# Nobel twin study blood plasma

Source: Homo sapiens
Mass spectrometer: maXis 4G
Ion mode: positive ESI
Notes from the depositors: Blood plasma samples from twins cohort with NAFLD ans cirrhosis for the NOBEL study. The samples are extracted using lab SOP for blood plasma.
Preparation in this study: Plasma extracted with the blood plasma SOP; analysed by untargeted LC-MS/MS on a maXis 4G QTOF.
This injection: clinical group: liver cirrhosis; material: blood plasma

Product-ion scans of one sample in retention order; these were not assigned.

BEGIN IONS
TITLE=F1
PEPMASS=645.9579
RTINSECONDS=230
160.0848 2
162.0889 3
182.9473 2
229.0550 2
230.0363 2
272.9320 2
282.9811 2
288.0802 2
303.0687 4
321.1479 2
324.1280 2
325.1219 2
392.1510 4
417.9115 2
519.0496 2
604.0356 2
644.0065 5
645.9584 100
END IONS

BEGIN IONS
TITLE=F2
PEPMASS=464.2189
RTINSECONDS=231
102.0901 11
170.0788 12
229.1576 11
237.9391 11
253.0902 11
287.1278 22
297.1277 11
299.1166 14
307.1464 10
312.0849 12
313.1340 11
332.1748 10
337.2057 10
357.1812 11
360.1792 10
412.2918 19
430.2955 11
464.2233 100
END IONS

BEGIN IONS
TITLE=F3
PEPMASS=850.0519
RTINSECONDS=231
129.0630 8
183.1497 8
227.9286 14
245.9357 8
246.9265 7
269.1327 7
299.9267 6
339.1978 6
375.2410 8
442.8955 8
521.9524 8
672.4276 7
675.9679 10
774.1881 7
808.0013 100
808.0779 8
809.0107 15
850.0486 18
END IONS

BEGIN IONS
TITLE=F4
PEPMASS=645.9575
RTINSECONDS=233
97.0810 5
133.0561 6
134.0972 6
190.9666 6
217.0288 5
229.0502 19
243.1179 7
271.1125 5
338.1543 7
428.0737 5
489.2417 6
520.0577 6
534.0394 5
600.2403 6
605.1868 7
626.4146 7
644.0158 7
645.9614 100
END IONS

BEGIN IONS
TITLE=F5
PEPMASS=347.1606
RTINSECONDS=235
81.0670 11
115.0371 12
162.8970 14
174.0918 18
185.0972 12
185.9751 14
190.0869 18
191.0789 44
193.0900 12
214.0914 18
215.1192 23
216.1015 41
241.1102 13
267.0352 14
283.2147 14
292.0442 12
317.9800 14
347.1630 100
END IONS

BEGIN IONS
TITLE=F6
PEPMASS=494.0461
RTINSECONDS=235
207.0623 28
209.0756 12
246.9308 16
247.1323 10
248.0347 12
259.0620 11
266.0730 11
275.1271 18
303.1404 16
321.1350 19
328.8905 12
343.0971 11
378.9933 21
379.9856 10
416.9517 11
453.9731 10
492.1629 10
494.0475 100
END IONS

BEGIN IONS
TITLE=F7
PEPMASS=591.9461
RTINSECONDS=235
169.1282 9
173.0223 8
183.9892 8
184.0725 13
224.0695 8
235.1772 12
250.0549 8
351.9841 8
356.0987 8
360.0876 13
401.0580 10
405.1680 10
432.7289 10
502.0730 8
559.6826 9
574.9601 8
590.3020 8
591.9464 100
END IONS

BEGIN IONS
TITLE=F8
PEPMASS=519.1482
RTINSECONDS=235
176.9329 18
188.0952 19
206.9673 21
225.1072 17
230.0715 17
257.0242 16
258.0370 17
323.0389 21
331.9655 18
363.1801 18
385.1182 21
439.1345 18
449.8550 16
459.3834 25
504.2156 19
507.5002 40
508.4940 23
519.1460 100
END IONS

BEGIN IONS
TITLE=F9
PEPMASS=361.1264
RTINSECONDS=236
119.0878 7
121.9943 7
123.0835 7
158.1945 7
166.9482 7
183.0285 6
221.9894 6
223.0927 6
229.0550 8
234.9779 6
275.1615 6
286.0634 5
299.1386 9
300.0579 7
324.2586 6
343.0780 8
343.1163 100
361.1297 76
END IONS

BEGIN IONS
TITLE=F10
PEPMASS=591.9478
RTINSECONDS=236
151.0770 20
184.0738 48
223.0540 19
247.0773 22
344.0882 21
348.0754 20
350.0291 27
359.9978 25
373.0609 20
375.0542 46
400.1296 18
441.0850 20
450.9445 18
461.0105 23
508.0693 21
533.0676 21
590.3131 29
591.9474 100
END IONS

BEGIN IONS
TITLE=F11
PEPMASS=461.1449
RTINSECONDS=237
133.0854 42
134.0988 52
151.0809 46
159.0427 37
207.0650 100
286.1381 38
297.1231 55
304.1160 39
317.1540 39
319.6872 48
332.1525 49
337.0588 40
342.9317 39
357.2171 38
404.0910 39
404.2054 48
418.2033 42
459.1101 43
END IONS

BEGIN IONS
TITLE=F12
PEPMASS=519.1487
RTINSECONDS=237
124.0873 14
191.0217 13
207.0654 19
213.1599 15
242.8330 13
250.1224 13
324.8703 12
335.9355 12
343.0529 14
343.1230 23
344.1171 13
363.0159 13
378.1391 14
415.1392 20
451.4905 17
507.4980 27
516.5151 15
519.1418 100
END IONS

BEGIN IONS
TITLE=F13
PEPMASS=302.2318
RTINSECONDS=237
85.0268 30
130.9997 8
141.1279 6
144.1012 7
159.0414 5
178.9455 5
207.0688 5
219.0792 4
230.0898 4
243.1646 19
244.1568 4
245.0384 4
246.0776 6
256.0306 4
265.0806 4
265.2138 6
283.1095 5
302.2341 100
END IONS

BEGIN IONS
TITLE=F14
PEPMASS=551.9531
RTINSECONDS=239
125.0351 16
184.9546 14
231.0626 13
237.0367 18
246.9181 14
247.9292 14
299.1462 18
332.2665 14
373.2390 19
379.1104 14
380.1295 16
433.9496 19
442.4885 18
507.5034 21
526.9962 48
527.5063 21
550.2654 16
551.9531 100
END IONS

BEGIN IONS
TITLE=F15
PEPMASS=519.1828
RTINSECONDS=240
85.0288 7
142.9368 5
205.0736 3
207.0687 5
229.0504 8
246.9187 3
259.1721 4
299.1433 4
316.0412 5
324.1015 5
346.1350 4
354.1185 6
357.1305 75
358.1377 10
498.5015 7
499.2206 6
507.4995 5
519.1847 100
END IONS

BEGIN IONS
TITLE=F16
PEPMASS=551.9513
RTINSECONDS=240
89.0601 10
95.0074 8
113.9616 11
115.9579 8
211.9230 9
235.1819 8
242.8825 9
373.0828 8
379.1135 100
427.1050 9
437.1675 8
448.0996 13
449.0883 10
472.1761 8
480.9783 8
507.4963 9
515.6954 14
551.9515 41
END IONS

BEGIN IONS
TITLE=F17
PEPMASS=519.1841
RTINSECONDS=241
126.0935 8
133.0987 9
142.9437 8
200.0856 10
229.0515 13
316.9353 9
319.9537 11
342.0948 11
357.1324 43
358.1297 25
395.0126 11
405.1912 8
443.0128 10
493.1238 8
498.4985 11
498.9993 10
507.5001 23
519.1849 100
END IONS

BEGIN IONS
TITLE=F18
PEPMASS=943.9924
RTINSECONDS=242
158.8429 14
201.1227 11
201.1501 13
221.0760 10
253.1507 12
294.9526 10
329.9009 12
406.1094 12
454.5410 10
470.2749 11
532.4434 13
649.6680 12
713.9640 11
756.9344 11
769.1958 10
770.8247 13
852.0485 12
943.9971 100
END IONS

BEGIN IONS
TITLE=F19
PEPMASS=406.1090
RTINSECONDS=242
116.0215 6
127.0377 7
149.0941 8
154.0450 7
157.0901 7
159.0297 7
174.0527 47
175.0527 20
191.0540 100
192.0556 12
244.0885 6
254.9696 9
258.0088 8
279.1261 8
285.1641 7
301.7172 7
376.9968 7
406.1111 85
END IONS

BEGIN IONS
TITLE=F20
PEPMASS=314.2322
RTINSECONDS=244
85.0256 24
111.1078 11
128.0611 12
149.0778 11
153.1296 13
161.0918 12
179.1034 11
182.0856 11
189.0200 11
200.9297 13
213.1157 17
248.2478 12
255.1594 12
273.0667 11
298.1382 12
299.1389 24
312.1841 19
314.2342 100
END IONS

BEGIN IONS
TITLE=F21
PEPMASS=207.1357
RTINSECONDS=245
93.9569 8
110.0008 7
116.9633 8
123.1112 9
130.0650 35
131.0725 12
133.0313 7
136.0761 11
143.0859 8
149.0213 15
149.0424 11
149.0893 8
150.0922 14
176.9546 10
180.0814 9
185.1199 10
190.0887 7
207.1362 100
END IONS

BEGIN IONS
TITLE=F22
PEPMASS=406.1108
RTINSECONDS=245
83.0453 10
83.9745 11
118.0198 12
123.0605 12
133.0136 11
133.0663 12
151.1530 12
174.0519 28
176.0611 12
181.0780 19
191.0532 80
283.9715 14
316.0084 14
331.0984 14
340.0094 13
344.8195 13
374.9670 10
406.1106 100
END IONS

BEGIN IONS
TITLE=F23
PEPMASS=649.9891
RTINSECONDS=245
173.0305 37
182.9282 39
263.0694 98
265.0720 40
323.0689 32
324.2201 31
372.8107 40
374.9537 50
376.9600 31
389.9734 82
471.2883 33
476.9875 36
516.8805 46
572.0822 36
587.9549 100
588.9808 40
616.2391 37
625.1188 44
END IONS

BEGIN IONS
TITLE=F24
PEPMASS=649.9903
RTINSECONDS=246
171.0386 21
175.0396 14
255.2093 17
263.0744 40
299.1114 15
317.0856 22
372.8180 100
394.9761 15
470.2401 15
472.2231 15
510.1657 17
516.8801 22
517.8859 16
569.2335 17
587.9741 20
588.9604 30
616.2412 24
649.9881 80
END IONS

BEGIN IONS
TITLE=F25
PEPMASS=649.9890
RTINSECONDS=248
173.0276 15
184.1215 12
218.0107 12
263.0732 63
317.1322 11
372.8194 24
373.8197 11
374.9697 11
389.9799 26
435.0349 11
444.0099 9
472.2966 53
514.3098 10
516.8851 33
587.9542 38
616.2604 9
648.3296 49
649.9830 100
END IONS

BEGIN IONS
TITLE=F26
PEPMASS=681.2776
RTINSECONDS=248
212.1374 10
221.0916 11
299.1376 100
300.1443 20
327.1234 9
329.1547 9
348.0968 8
354.9232 9
365.1515 10
378.9745 9
412.1393 9
429.1656 61
430.1674 29
465.0887 10
499.0272 10
620.1262 9
627.9555 10
681.2750 17
END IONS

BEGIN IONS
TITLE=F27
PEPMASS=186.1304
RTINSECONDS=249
83.0869 20
111.0790 15
112.0241 16
121.1032 16
123.1155 50
127.0940 38
141.1028 14
145.1083 31
146.0907 17
147.0383 14
151.1098 19
163.1137 100
164.0601 29
164.1160 30
167.1498 26
174.0701 15
181.1238 42
186.1278 17
END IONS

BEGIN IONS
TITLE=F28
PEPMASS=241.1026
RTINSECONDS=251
79.0484 13
113.9664 8
123.0802 11
129.9955 10
137.9467 10
138.9885 24
169.0840 10
172.9879 11
180.9823 12
183.0219 8
183.1486 17
185.9865 9
199.0141 10
203.1053 9
207.1404 8
213.0812 15
219.0579 12
241.1019 100
END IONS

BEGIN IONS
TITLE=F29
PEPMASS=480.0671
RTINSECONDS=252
212.9688 24
226.0589 18
246.9278 100
249.1652 18
249.2603 20
250.0659 43
252.1146 18
267.2894 17
284.2991 29
289.9635 42
300.8617 19
376.9643 32
419.0179 34
421.0797 27
462.0577 52
478.1810 17
478.3372 33
480.0678 84
END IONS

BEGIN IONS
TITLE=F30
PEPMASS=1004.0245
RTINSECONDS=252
193.0943 10
268.0929 7
304.9202 7
368.1911 7
393.4274 9
437.1878 8
462.8590 7
484.5214 8
537.2075 7
597.7933 9
881.8620 9
933.3205 8
943.9891 100
944.9770 32
946.0070 8
970.0759 11
988.8019 7
1000.8127 11
END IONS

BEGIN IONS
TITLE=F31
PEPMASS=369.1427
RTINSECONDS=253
137.0576 16
150.9606 13
159.1190 17
168.0806 21
214.0505 15
215.0197 15
248.9067 15
255.1208 17
272.0972 15
277.1516 15
288.9657 14
309.1053 17
325.1004 17
326.8147 15
337.1198 43
345.0641 18
367.2435 17
369.1440 100
END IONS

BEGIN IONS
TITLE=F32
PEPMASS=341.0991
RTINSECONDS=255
128.9982 6
131.0024 5
131.9320 5
132.0905 5
191.9240 5
216.0458 5
260.0919 6
261.1034 9
298.1446 6
303.0226 5
310.1162 5
312.0979 5
315.0350 5
318.1631 5
321.1258 5
323.1863 5
339.2351 19
341.1006 100
END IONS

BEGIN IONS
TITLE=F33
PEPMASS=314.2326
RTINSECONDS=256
85.0275 42
123.1190 4
135.1233 6
144.0991 6
152.9439 4
161.1357 4
192.8930 3
193.0047 4
227.1403 3
254.1224 4
255.0527 4
270.0191 3
277.0946 4
293.1855 3
301.1288 3
312.1653 3
312.2164 15
314.2337 100
END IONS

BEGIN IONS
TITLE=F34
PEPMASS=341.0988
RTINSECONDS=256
85.0294 13
109.0618 13
117.9839 12
123.0805 10
124.9310 15
127.0762 15
231.0851 14
271.1967 9
274.9767 10
280.1599 10
291.1508 19
294.1162 12
299.2971 11
309.0315 17
322.3029 17
339.1774 10
339.2262 17
341.0999 100
END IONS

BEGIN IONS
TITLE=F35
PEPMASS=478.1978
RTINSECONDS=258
192.1085 11
237.1102 17
243.1473 12
263.1623 11
285.2148 14
286.8226 11
311.1256 12
328.9095 12
337.2484 11
341.2092 11
373.1066 11
376.1602 15
404.1915 12
450.2021 25
451.2017 20
458.9808 16
462.2697 18
478.1969 100
END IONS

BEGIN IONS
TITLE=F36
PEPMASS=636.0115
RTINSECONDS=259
86.0960 12
101.0686 11
131.0727 12
139.0840 13
207.0342 11
271.2057 12
317.1035 15
337.2102 14
347.6620 16
414.7266 14
531.0619 12
569.1160 12
608.9080 20
620.0915 13
633.3701 14
634.3268 14
634.3816 12
636.0123 100
END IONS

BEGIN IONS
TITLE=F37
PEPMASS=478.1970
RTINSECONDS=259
93.0699 17
109.0665 23
152.0820 22
174.0870 19
202.9766 17
219.0913 19
263.0241 18
289.0986 18
301.1312 23
305.9113 18
315.1369 17
346.1573 20
376.1016 17
390.1809 18
450.2035 54
460.1953 21
461.2626 22
478.2011 100
END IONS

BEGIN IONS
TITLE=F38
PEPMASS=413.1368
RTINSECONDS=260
135.1174 12
142.9364 100
159.1153 12
211.1499 13
225.1582 18
228.0040 12
233.1388 13
235.0288 13
301.1487 12
313.2170 13
314.2052 16
314.2529 12
332.9526 13
349.0870 15
352.1609 18
388.9547 13
393.1407 14
413.1349 16
END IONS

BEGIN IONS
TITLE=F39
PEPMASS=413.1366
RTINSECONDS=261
81.0710 20
117.0680 18
127.0775 20
142.9393 100
168.9740 19
197.1227 19
200.0205 24
217.1602 20
248.9132 18
248.9920 19
253.2002 22
266.9980 19
271.2043 20
317.1344 20
320.9129 25
356.0862 21
379.2528 19
389.1196 21
END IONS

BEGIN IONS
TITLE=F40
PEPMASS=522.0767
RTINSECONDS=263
185.0753 5
193.0938 5
199.0358 5
206.0816 5
246.9245 90
247.9269 9
248.8645 6
272.9502 5
276.0685 5
279.8414 5
320.9117 5
343.1098 5
352.2183 5
380.1516 6
451.0024 7
498.4898 13
516.5036 5
522.0783 100
END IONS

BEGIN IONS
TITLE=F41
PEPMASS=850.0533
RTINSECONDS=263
86.0988 17
116.0692 9
120.0795 11
252.1211 11
307.2370 10
318.9370 10
354.9789 9
431.9408 9
504.0826 9
539.5317 10
544.8796 9
655.9874 13
808.0002 100
809.0003 16
820.4581 9
831.6246 16
847.0593 9
850.0502 27
END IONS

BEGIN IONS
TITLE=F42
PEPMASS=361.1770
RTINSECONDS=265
101.0220 20
159.1168 18
171.0882 27
174.0879 25
191.0780 30
192.0807 18
200.9429 23
203.1165 29
226.1020 18
232.1190 19
233.1252 26
269.9122 18
288.9275 19
319.1456 18
343.1374 26
343.1691 34
359.1582 24
361.1811 100
END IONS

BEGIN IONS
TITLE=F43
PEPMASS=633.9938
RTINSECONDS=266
114.0935 13
160.0947 14
216.9555 15
255.1002 13
269.0949 13
276.1036 17
299.1380 21
301.1028 18
332.9825 13
363.1059 13
364.1920 22
372.8239 20
413.3990 17
417.1105 16
616.1789 15
618.0081 15
618.9842 15
633.9930 100
END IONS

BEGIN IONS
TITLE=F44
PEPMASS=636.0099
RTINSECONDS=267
131.0502 1
157.1402 1
159.0430 2
164.1042 1
255.9999 1
346.9582 2
358.8377 2
361.9754 2
364.1873 1
372.9703 1
419.0029 1
431.9430 2
487.5399 2
546.9303 1
617.9965 12
619.0009 3
633.9948 8
636.0111 100
END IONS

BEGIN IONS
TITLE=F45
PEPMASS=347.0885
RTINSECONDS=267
112.9664 7
121.0651 7
171.1020 7
184.0786 11
190.9839 7
210.9903 7
213.0415 6
214.1187 7
236.1667 7
253.9828 11
254.0826 6
258.9221 6
285.2794 7
288.8687 13
301.0269 7
307.0460 6
335.0665 8
347.0918 100
END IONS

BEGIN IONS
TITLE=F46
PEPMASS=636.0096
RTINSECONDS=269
86.0984 11
170.0776 11
208.1075 10
240.9114 10
271.0833 9
286.0372 10
286.1255 11
299.1451 11
354.0542 11
357.1758 10
373.9827 10
394.1586 9
398.1452 13
462.3194 9
483.6545 11
546.9088 9
590.6956 10
636.0071 100
END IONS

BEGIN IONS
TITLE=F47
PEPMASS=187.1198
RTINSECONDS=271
81.0666 14
84.9580 14
100.9886 19
106.0369 18
163.0060 33
163.1117 26
165.0687 14
169.0805 10
181.1195 6
182.9721 12
187.1215 100
END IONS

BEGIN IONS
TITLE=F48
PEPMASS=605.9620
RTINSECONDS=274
131.0498 17
173.0934 10
193.0588 13
217.9236 12
221.0554 43
222.0619 14
249.0540 60
250.0599 15
333.2002 11
372.6978 8
372.8238 100
375.9617 33
386.8801 11
544.9130 35
545.9283 13
562.9248 21
568.0395 9
605.9669 27
END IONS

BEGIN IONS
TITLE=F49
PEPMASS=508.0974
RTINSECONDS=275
171.0785 3
199.0750 3
205.0649 3
221.0597 5
222.0661 6
246.9253 44
249.0539 4
250.0622 45
251.0665 9
252.0701 3
376.9627 7
377.9708 3
419.0125 41
420.0135 13
437.0272 10
488.0801 3
490.0866 4
508.0985 100
END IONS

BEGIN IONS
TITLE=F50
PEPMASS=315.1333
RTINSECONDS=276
85.0287 10
95.0469 4
97.1014 4
100.0366 4
118.0696 4
136.0734 6
150.0934 4
152.0690 5
157.1181 4
173.0822 4
202.0739 4
204.0219 4
213.1033 5
243.1122 5
245.1270 5
255.1083 6
269.1285 6
315.1346 100
END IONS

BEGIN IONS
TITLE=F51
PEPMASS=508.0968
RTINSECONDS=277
221.0564 3
246.8830 3
246.9256 31
247.9258 4
249.0553 4
250.0612 23
251.0662 10
264.0767 4
376.9757 6
416.9942 6
419.0135 26
420.0146 9
437.0301 11
438.0241 3
465.8324 3
488.0731 11
506.0792 15
508.0974 100
END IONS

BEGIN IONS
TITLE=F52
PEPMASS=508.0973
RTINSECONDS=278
113.9626 20
213.9702 13
216.9298 13
246.9274 95
250.0592 18
263.0711 14
272.9385 27
274.8772 16
286.1313 16
287.7713 15
292.1065 15
335.1143 27
347.0834 20
419.0093 25
467.1502 15
488.0619 23
506.0811 100
508.0993 86
END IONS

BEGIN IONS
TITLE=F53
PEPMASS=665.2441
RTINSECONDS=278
177.1308 29
188.0674 57
205.0962 35
229.0945 26
243.1125 23
281.0935 23
287.1438 23
303.2483 23
315.1000 28
315.1379 50
333.1037 91
334.1028 32
397.1458 24
425.1384 24
443.1448 36
511.2005 33
529.2078 100
572.2326 27
END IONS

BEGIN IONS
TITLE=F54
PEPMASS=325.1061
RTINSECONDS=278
95.0840 9
112.0760 11
118.9741 8
131.0487 9
137.0215 14
145.0956 8
147.0786 8
165.0713 10
179.0337 95
189.0184 8
211.0750 10
231.0478 8
239.0719 11
248.1298 9
267.0652 100
268.0617 15
301.0229 9
303.1164 9
END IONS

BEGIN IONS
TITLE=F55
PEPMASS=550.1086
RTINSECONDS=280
86.0975 6
100.1105 20
121.1006 4
128.9548 4
179.0755 4
245.0841 4
246.9225 5
266.9327 4
272.9448 14
294.9600 4
299.1369 4
347.0050 4
376.2509 4
425.2503 4
475.2325 4
526.9913 14
527.9860 6
550.1119 100
END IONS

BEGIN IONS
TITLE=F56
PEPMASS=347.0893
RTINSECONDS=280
77.0036 12
81.0730 11
140.8987 9
140.9968 9
172.9975 15
175.0368 9
201.1070 10
207.0113 10
238.0590 10
239.0445 27
272.9844 9
287.1459 11
288.0206 9
289.1387 10
301.9074 16
329.1509 13
345.2016 9
347.0897 100
END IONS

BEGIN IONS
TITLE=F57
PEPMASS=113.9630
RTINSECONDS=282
86.0604 10
90.9466 11
100.9323 11
102.0345 6
113.9626 100
END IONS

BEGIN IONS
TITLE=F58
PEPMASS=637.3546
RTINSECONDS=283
152.0732 7
214.1654 8
285.0834 7
289.2050 7
338.0287 7
354.2539 7
387.3081 7
440.3002 11
461.3228 100
462.3265 37
463.3133 7
473.4290 8
482.2486 6
544.3262 7
619.3675 8
633.9891 6
635.0005 17
637.3576 74
END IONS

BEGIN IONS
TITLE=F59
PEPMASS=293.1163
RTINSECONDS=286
95.0811 68
107.0855 60
113.0946 72
128.9910 94
135.1196 79
165.1728 79
168.8587 62
173.0111 51
175.0383 77
177.8759 79
185.0161 83
199.1408 49
250.9858 45
251.0616 100
252.0851 60
253.1146 79
255.2140 57
273.2191 49
END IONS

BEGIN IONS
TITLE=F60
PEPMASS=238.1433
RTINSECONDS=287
90.9835 4
99.0721 3
106.0670 4
109.0629 6
124.9688 3
133.0826 5
136.1125 22
149.0862 4
149.1161 6
155.1793 3
167.1088 3
178.1231 82
178.2293 4
179.1244 13
196.1297 3
200.0391 4
238.1453 100
END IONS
